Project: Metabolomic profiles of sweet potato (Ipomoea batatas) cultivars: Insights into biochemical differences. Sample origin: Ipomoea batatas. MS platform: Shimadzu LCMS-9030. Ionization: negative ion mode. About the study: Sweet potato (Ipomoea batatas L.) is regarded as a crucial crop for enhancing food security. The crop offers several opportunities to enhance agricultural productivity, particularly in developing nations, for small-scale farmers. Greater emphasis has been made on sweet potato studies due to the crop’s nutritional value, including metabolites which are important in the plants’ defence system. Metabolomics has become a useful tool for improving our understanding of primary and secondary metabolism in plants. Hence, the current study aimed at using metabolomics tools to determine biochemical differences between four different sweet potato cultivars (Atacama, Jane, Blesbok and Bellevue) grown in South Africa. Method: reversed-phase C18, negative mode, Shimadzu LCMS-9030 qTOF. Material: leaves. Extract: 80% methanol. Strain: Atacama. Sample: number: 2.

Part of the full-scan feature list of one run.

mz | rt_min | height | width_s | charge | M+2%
957.537 | 6.64 | 1.9e3 | 9 | - | -
561.847 | 6.64 | 1.7e3 | 4 | - | -
562.395 | 6.64 | 1.1e3 | 3 | - | -
552.410 | 6.64 | 1.1e3 | 3 | - | -
549.969 | 6.64 | 1.1e3 | 3 | - | -
567.197 | 6.64 | 2.0e3 | 5 | 1 | -
561.945 | 6.64 | 2.0e3 | 2 | - | -
561.141 | 6.64 | 1.4e3 | 4 | - | -
559.780 | 6.65 | 2.3e3 | 5 | - | -
559.725 | 6.65 | 2.2e3 | 5 | - | -
551.180 | 6.65 | 1.7e3 | 4 | - | -
863.451 | 6.65 | 1.3e3 | 6 | - | -
550.202 | 6.65 | 1.2e3 | 4 | - | -
379.157 | 6.65 | 1.2e3 | 7 | - | -
550.851 | 6.65 | 1.0e3 | 2 | - | -
112.985 | 6.65 | 1.5e3 | 8 | - | -
550.117 | 6.65 | 1.1e3 | 3 | - | -
549.849 | 6.65 | 9.9e2 | 3 | - | -
325.218 | 6.66 | 1.7e3 | 5 | - | -
473.232 | 6.66 | 1.7e3 | 4 | - | -
577.312 | 6.66 | 1.6e3 | 7 | - | -
552.371 | 6.66 | 1.0e3 | 4 | - | -
249.150 | 6.67 | 2.0e3 | 6 | - | -
549.807 | 6.67 | 1.8e3 | 1 | - | -
560.023 | 6.67 | 1.2e3 | 2 | - | -
312.172 | 6.68 | 3.8e3 | 12 | - | -
596.231 | 6.68 | 1.5e3 | 6 | - | -
551.438 | 6.68 | 1.4e3 | 1 | - | -
549.778 | 6.68 | 1.4e3 | 3 | - | -
725.245 | 6.68 | 1.0e3 | 4 | - | -
580.233 | 6.68 | 1.0e3 | 2 | - | -
795.313 | 6.68 | 1.6e3 | 7 | - | -
580.111 | 6.69 | 1.6e3 | 3 | 3 | -
595.233 | 6.69 | 1.6e3 | 2 | - | -
579.821 | 6.69 | 1.5e3 | 2 | - | -
529.198 | 6.69 | 1.4e3 | 13 | - | -
581.146 | 6.69 | 1.4e3 | 10 | - | -
580.924 | 6.69 | 1.3e3 | 4 | - | -
577.153 | 6.69 | 1.2e3 | 1 | - | -
580.006 | 6.69 | 1.1e3 | 2 | - | -
